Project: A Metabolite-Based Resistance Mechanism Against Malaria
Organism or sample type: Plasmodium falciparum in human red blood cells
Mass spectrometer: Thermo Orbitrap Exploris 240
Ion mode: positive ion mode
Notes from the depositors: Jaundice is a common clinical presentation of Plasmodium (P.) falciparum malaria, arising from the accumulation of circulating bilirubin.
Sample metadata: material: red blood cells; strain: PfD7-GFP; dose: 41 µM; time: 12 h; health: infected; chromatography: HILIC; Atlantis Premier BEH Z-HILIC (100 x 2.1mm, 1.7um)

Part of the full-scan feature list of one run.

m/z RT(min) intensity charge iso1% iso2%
328.915 0.04 1.4e5 - - -
89.506 0.04 1.3e5 - - -
85.076 0.04 6.3e4 - - -
393.338 0.20 1.0e5 - - -
287.154 0.23 8.3e4 - - -
259.123 0.49 6.7e4 - - -
663.452 0.72 5.5e5 1 41 12
554.175 0.72 3.3e5 1 35 23
628.193 0.72 2.9e5 1 49 30
707.489 0.72 2.2e5 1 39 -
702.212 0.72 1.8e5 1 66 47
721.505 0.72 1.8e5 1 48 -
750.405 0.72 1.8e5 1 43 41
776.230 0.72 1.0e5 1 68 -
71.940 0.72 7.2e4 - - -
371.100 0.72 6.8e4 - - -
78.724 0.72 6.0e4 - - -
406.279 0.74 5.2e5 1 22 -
585.269 0.74 4.2e5 1 35 -
361.221 0.74 3.9e5 1 18 -
329.159 0.74 3.6e5 1 12 -
637.467 0.74 3.3e5 2 59 -
623.451 0.74 2.5e5 2 65 -
659.480 0.74 2.5e5 2 82 -
615.454 0.74 2.4e5 2 74 -
645.464 0.74 2.3e5 2 68 -
725.519 0.74 2.3e5 2 70 -
383.203 0.74 2.2e5 - - -
601.438 0.74 2.1e5 2 70 -
571.428 0.74 2.1e5 2 54 -
703.506 0.74 2.0e5 2 69 -
667.478 0.74 2.0e5 2 68 -
557.412 0.74 2.0e5 2 51 -
535.399 0.74 1.7e5 2 66 -
689.490 0.74 1.6e5 2 80 -
549.415 0.74 1.5e5 2 64 -
747.532 0.74 1.2e5 2 89 -
711.503 0.74 1.2e5 2 91 -
733.516 0.74 1.1e5 2 60 -
527.402 0.74 1.0e5 2 55 -
420.258 0.74 9.0e4 - - -
769.545 0.74 8.2e4 2 136 -
491.373 0.74 7.9e4 - - -
476.320 0.74 6.8e4 - - -
463.130 0.74 6.7e4 - - -
791.558 0.74 6.7e4 1 73 -
420.331 0.74 6.7e4 - - -
505.388 0.74 5.8e4 - - -
755.530 0.74 5.8e4 2 96 -
424.362 0.75 2.8e5 1 24 -
438.378 0.75 2.6e5 1 25 -
584.261 0.75 2.4e5 - - -
333.299 0.75 2.4e5 1 21 -
593.441 0.75 2.2e5 2 71 -
537.378 0.75 2.1e5 2 62 -
468.388 0.75 2.0e5 1 25 -
579.425 0.75 1.9e5 2 79 -
515.365 0.75 1.8e5 2 51 -
378.248 0.75 1.8e5 - - -
378.357 0.75 1.7e5 - - -
471.339 0.75 1.7e5 2 52 -
493.352 0.75 1.7e5 2 53 -
512.414 0.75 1.6e5 1 31 -
559.391 0.75 1.5e5 2 52 -
681.494 0.75 1.5e5 2 124 -
600.467 0.75 1.4e5 1 32 -
556.441 0.75 1.4e5 1 31 -
581.404 0.75 1.3e5 2 45 -
513.386 0.75 1.2e5 2 59 -
644.493 0.75 1.1e5 1 38 -
542.389 0.75 9.8e4 1 41 -
399.177 0.75 9.7e4 - - -
492.363 0.75 9.6e4 - - -
463.342 0.75 9.3e4 - - -
485.355 0.75 9.0e4 - - -
536.389 0.75 8.7e4 - - -
625.430 0.75 8.7e4 2 60 -
529.381 0.75 8.4e4 - - -
507.368 0.75 8.3e4 2 59 -
603.418 0.75 8.2e4 2 78 -
470.349 0.75 7.9e4 2 53 -
688.519 0.75 7.7e4 - - -
514.376 0.75 7.2e4 2 50 -
363.310 0.75 7.1e4 - - -
532.383 0.75 6.9e4 - - -
658.508 0.75 6.9e4 - - -
732.545 0.75 6.6e4 - - -
614.482 0.75 6.5e4 1 46 -
702.534 0.75 6.4e4 - - -
558.402 0.75 6.3e4 2 94 -
422.383 0.75 6.0e4 - - -
356.279 0.75 5.7e4 - - -
380.336 0.77 3.9e5 1 22 -
336.310 0.77 3.2e5 1 21 -
308.279 0.77 1.7e5 - - -
426.305 0.77 1.7e5 - - -
484.347 0.77 1.6e5 - - -
319.284 0.77 1.2e5 - - -
449.326 0.77 1.2e5 - - -
377.325 0.77 1.1e5 - - -
325.200 0.77 1.0e5 - - -
678.181 0.77 9.7e4 - - -
291.252 0.77 8.9e4 - - -
352.305 0.77 8.8e4 - - -
298.273 0.77 8.6e4 - - -
274.146 0.77 7.6e4 - - -
322.294 0.77 7.3e4 - - -
296.258 0.77 7.0e4 - - -
498.363 0.77 6.9e4 - - -
267.171 0.77 6.3e4 - - -
410.347 0.77 6.1e4 - - -
524.360 0.77 6.0e4 - - -
366.320 0.77 5.9e4 - - -
613.264 0.77 5.8e4 - - -
294.227 0.78 3.0e5 - - -
460.268 0.78 2.0e5 1 29 -
277.200 0.78 1.9e5 - - -
208.096 0.78 1.6e5 - - -
500.378 0.78 1.6e5 - - -
322.258 0.78 1.5e5 - - -
171.138 0.78 1.4e5 - - -
359.159 0.78 1.3e5 - - -
661.155 0.78 1.3e5 - - -
368.264 0.78 1.1e5 - - -
615.244 0.78 9.0e4 - - -
301.154 0.78 7.8e4 - - -
415.211 0.78 7.7e4 - - -
343.128 0.78 7.1e4 - - -
396.331 0.78 7.1e4 - - -
387.202 0.78 6.7e4 - - -
440.321 0.78 6.7e4 - - -
172.169 0.78 6.5e4 - - -
225.148 0.78 5.9e4 - - -
435.212 0.78 5.7e4 - - -
442.336 0.80 5.3e5 1 25 -
254.102 0.80 3.9e5 - - -
432.237 0.80 2.9e5 1 34 -
269.128 0.80 2.6e5 - - -
547.218 0.80 2.5e5 1 34 -
178.086 0.80 1.6e5 - - -
271.107 0.80 1.6e5 - - -
382.279 0.80 1.5e5 - - -
293.195 0.80 1.5e5 - - -
310.222 0.80 9.7e4 - - -
387.179 0.80 8.4e4 - - -
338.253 0.80 7.8e4 - - -
280.263 0.80 7.0e4 - - -
392.217 0.81 3.9e5 - - -
367.268 0.81 3.5e5 - - -
228.195 0.81 2.9e5 1 15 -
625.177 0.81 2.5e5 1 35 46
369.141 0.81 1.9e5 - - -
404.206 0.81 1.9e5 1 41 -
255.112 0.81 1.9e5 - - -
324.237 0.81 1.3e5 - - -
391.185 0.81 1.2e5 - - -
385.115 0.81 1.0e5 - - -
198.112 0.81 7.9e4 - - -
363.190 0.81 7.9e4 - - -
629.173 0.81 7.3e4 - - -
421.196 0.81 7.1e4 - - -
202.143 0.81 6.2e4 - - -
412.326 0.81 5.9e4 - - -
665.244 0.83 4.5e5 1 33 -
80.049 0.83 4.2e5 - - -
375.154 0.83 3.2e5 1 21 -
99.099 0.83 2.9e5 - - -
182.153 0.83 2.3e5 - - -
82.065 0.83 1.8e5 - - -
214.180 0.83 1.2e5 - - -
518.334 0.83 7.7e4 - - -
242.284 0.83 7.3e4 - - -
287.138 0.83 6.7e4 - - -
227.127 0.83 6.6e4 - - -
498.222 0.83 6.6e4 - - -
496.321 0.83 6.5e4 - - -
274.164 0.83 5.9e4 - - -
345.144 0.84 5.6e5 1 21 -
184.096 0.84 4.1e5 - - -
244.190 0.84 3.4e5 - - -
226.180 0.84 3.3e5 - - -
152.070 0.84 3.0e5 - - -
194.081 0.84 2.8e5 - - -
272.112 0.84 2.5e5 - - -
354.284 0.84 2.1e5 - - -
200.164 0.84 1.9e5 - - -
438.259 0.84 1.7e5 - - -
207.159 0.84 1.6e5 - - -
331.208 0.84 1.4e5 - - -
249.169 0.84 1.3e5 - - -
256.299 0.84 7.6e4 - - -
347.182 0.84 7.6e4 - - -
540.347 0.84 6.9e4 - - -
584.373 0.84 6.5e4 - - -
370.279 0.84 6.2e4 - - -
474.308 0.84 5.8e4 - - -
377.170 0.86 5.5e5 1 20 -
273.167 0.86 2.6e5 - - -
318.167 0.86 2.1e5 - - -
599.248 0.86 2.0e5 1 42 -
471.175 0.86 1.4e5 - - -
422.228 0.86 1.3e5 - - -
274.141 0.86 1.2e5 - - -
325.248 0.86 1.0e5 - - -
116.107 0.86 9.9e4 - - -
624.169 0.86 9.7e4 - - -
312.237 0.86 7.6e4 - - -
415.183 0.86 7.1e4 - - -
356.263 0.86 7.0e4 - - -
647.233 0.86 6.3e4 - - -
379.185 0.86 5.9e4 - - -
288.180 0.86 5.7e4 - - -
172.133 0.87 5.0e5 - - -
378.201 0.87 4.8e5 1 23 -
296.242 0.87 2.6e5 - - -
371.099 0.87 2.5e5 - - -
408.248 0.87 1.7e5 - - -
330.157 0.87 1.5e5 - - -
240.086 0.87 1.5e5 - - -
295.211 0.87 1.3e5 - - -
230.175 0.87 1.2e5 - - -
186.148 0.87 1.1e5 - - -
212.164 0.87 1.1e5 - - -
440.238 0.87 8.5e4 - - -
285.123 0.87 7.9e4 - - -
496.207 0.87 7.2e4 - - -
480.175 0.87 6.8e4 - - -
391.197 0.87 6.3e4 - - -
268.211 0.87 5.8e4 - - -
270.279 0.87 5.8e4 - - -
355.126 0.89 5.2e5 - - -
393.165 0.89 4.6e5 1 26 -
398.326 0.89 3.5e5 - - -
647.269 0.89 2.6e5 - - -
412.341 0.89 1.6e5 - - -
631.275 0.89 1.6e5 1 37 -
528.233 0.89 1.6e5 - - -
228.123 0.89 1.5e5 - - -
421.160 0.89 1.1e5 - - -
405.165 0.89 7.7e4 - - -
318.190 0.89 6.6e4 - - -
228.159 0.89 6.2e4 - - -
274.128 0.90 4.7e5 - - -
386.326 0.90 4.0e5 - - -
652.410 0.90 4.0e5 - - -
331.128 0.90 4.0e5 - - -
372.310 0.90 3.8e5 - - -
237.169 0.90 3.8e5 - - -
349.139 0.90 3.1e5 1 11 -
244.117 0.90 3.0e5 - - -
395.180 0.90 2.8e5 - - -
176.070 0.90 2.8e5 - - -
268.175 0.90 2.6e5 - - -
326.217 0.90 2.6e5 - - -
423.274 0.90 2.2e5 - - -
254.159 0.90 2.1e5 - - -
154.086 0.90 2.1e5 - - -
650.438 0.90 2.1e5 - - -
512.202 0.90 1.9e5 - - -
401.261 0.90 1.8e5 - - -
228.268 0.90 1.7e5 - - -
696.436 0.90 1.6e5 - - -
183.149 0.90 1.5e5 - - -
445.287 0.90 1.5e5 - - -
379.248 0.90 1.5e5 - - -
619.162 0.90 1.2e5 - - -
342.211 0.90 1.0e5 - - -
407.180 0.90 1.0e5 - - -
663.265 0.90 9.8e4 - - -
184.133 0.90 7.4e4 - - -
608.384 0.92 5.6e5 - - -
170.117 0.92 5.4e5 - - -
228.232 0.92 5.2e5 - - -
198.160 0.92 5.1e5 - - -
282.191 0.92 4.9e5 - - -
182.985 0.92 4.8e5 - - -
214.107 0.92 4.6e5 - - -
391.149 0.92 4.6e5 - - -
270.191 0.92 4.0e5 - - -
287.080 0.92 3.9e5 - - -
317.149 0.92 3.9e5 - - -
139.123 0.92 3.7e5 - - -
242.102 0.92 3.7e5 - - -
202.180 0.92 3.4e5 - - -
230.102 0.92 3.2e5 - - -
193.143 0.92 3.1e5 - - -
188.128 0.92 3.1e5 - - -
223.154 0.92 3.0e5 - - -
253.164 0.92 2.9e5 - - -
381.165 0.92 2.7e5 - - -
222.148 0.92 2.5e5 - - -
230.247 0.92 2.4e5 - - -
379.149 0.92 2.1e5 - - -
351.154 0.92 2.1e5 - - -
328.232 0.92 2.0e5 - - -
465.109 0.92 1.9e5 - - -
335.159 0.92 1.9e5 - - -
409.160 0.92 1.8e5 - - -
246.097 0.92 1.7e5 - - -
377.134 0.92 1.6e5 - - -
232.118 0.92 1.6e5 - - -
274.201 0.92 1.5e5 - - -
167.154 0.92 1.5e5 - - -
216.195 0.92 1.4e5 - - -
272.185 0.92 1.4e5 - - -
210.076 0.92 1.1e5 - - -
215.125 0.92 1.1e5 - - -
190.086 0.92 1.0e5 - - -
518.316 0.92 1.0e5 - - -
474.290 0.92 9.4e4 - - -
244.154 0.92 8.8e4 - - -
346.222 0.92 8.6e4 - - -
584.355 0.92 8.2e4 - - -
228.086 0.92 8.2e4 - - -
180.065 0.92 8.0e4 - - -
606.368 0.92 7.1e4 - - -
341.243 0.92 7.1e4 - - -
124.075 0.92 6.8e4 - - -
240.180 0.94 5.5e5 - - -
190.979 0.94 5.1e5 - - -
184.144 0.94 2.9e5 - - -
192.976 0.94 2.7e5 - - -
302.196 0.94 2.5e5 - - -
258.169 0.94 2.4e5 - - -
122.096 0.94 2.3e5 - - -
167.012 0.94 1.9e5 - - -
261.111 0.94 1.8e5 - - -
149.952 0.94 1.7e5 - - -
178.122 0.94 1.5e5 - - -
125.986 0.94 1.2e5 - - -
225.126 0.94 1.1e5 - - -
151.035 0.94 9.2e4 - - -
151.096 0.95 4.8e5 - - -
100.112 0.95 2.7e5 - - -
132.102 0.95 2.6e5 1 7 -
243.279 0.95 1.9e5 - - -
90.091 0.95 1.4e5 - - -
189.052 0.95 1.2e5 - - -
118.122 0.95 9.4e4 - - -
156.113 0.95 6.3e4 - - -
128.070 0.95 6.3e4 - - -
130.086 0.95 5.7e4 - - -
118.086 0.97 3.1e5 1 6 -
97.076 0.97 2.8e5 - - -
98.071 0.97 7.7e4 - - -
131.118 0.98 7.6e4 - - -
173.078 1.00 3.9e5 1 8 -
168.123 1.00 1.5e5 - - -
243.182 1.01 1.1e5 2 29 -
73.076 1.01 6.0e4 - - -
69.045 1.01 5.9e4 - - -
284.187 1.03 8.9e4 - - -
80.049 1.06 2.9e5 - - -
196.154 1.09 1.5e5 1 7 -
240.161 1.09 9.0e4 - - -
184.169 1.11 1.3e5 - - -
175.086 1.12 4.3e5 1 10 -
299.080 1.12 1.2e5 - - -
388.316 1.12 6.8e4 - - -
80.020 1.14 2.8e5 - - -
232.154 1.14 1.7e5 1 12 -
374.301 1.14 7.2e4 1 19 -
88.075 1.20 2.8e5 - - -
97.039 1.21 2.5e5 - - -
375.321 1.24 2.8e5 1 22 7
80.020 1.28 3.2e5 - - -
60.044 1.28 3.1e5 - - -
83.060 1.28 2.3e5 - - -
74.060 1.28 1.7e5 - - -
115.123 1.28 1.4e5 - - -
168.065 1.28 1.3e5 - - -
101.071 1.28 9.8e4 - - -
124.087 1.28 7.7e4 - - -
113.071 1.28 7.4e4 - - -
123.055 1.29 3.9e5 - - -
710.517 1.32 6.7e4 - - -
364.341 1.34 1.1e5 - - -
88.075 1.35 2.9e5 1 6 -
343.331 1.35 8.4e4 - - -
708.510 1.37 4.2e5 1 49 -
310.222 1.37 9.6e4 - - -
378.357 1.37 5.9e4 - - -
256.299 1.37 5.6e4 - - -
253.263 1.38 1.3e5 1 20 -
424.362 1.38 1.3e5 1 35 -
146.980 1.38 1.0e5 - - -
520.332 1.38 8.6e4 1 25 -
182.081 1.40 4.5e5 - - -
144.982 1.40 2.1e5 - - -
432.279 1.40 1.7e5 - - -
476.306 1.40 1.3e5 1 23 -
228.268 1.40 1.1e5 - - -
352.232 1.40 8.0e4 - - -
564.358 1.40 6.6e4 - - -
344.227 1.41 3.4e5 - - -
388.253 1.41 2.3e5 - - -
88.075 1.41 2.3e5 - - -
393.165 1.41 2.3e5 - - -
198.076 1.41 2.2e5 - - -
287.080 1.41 2.2e5 - - -
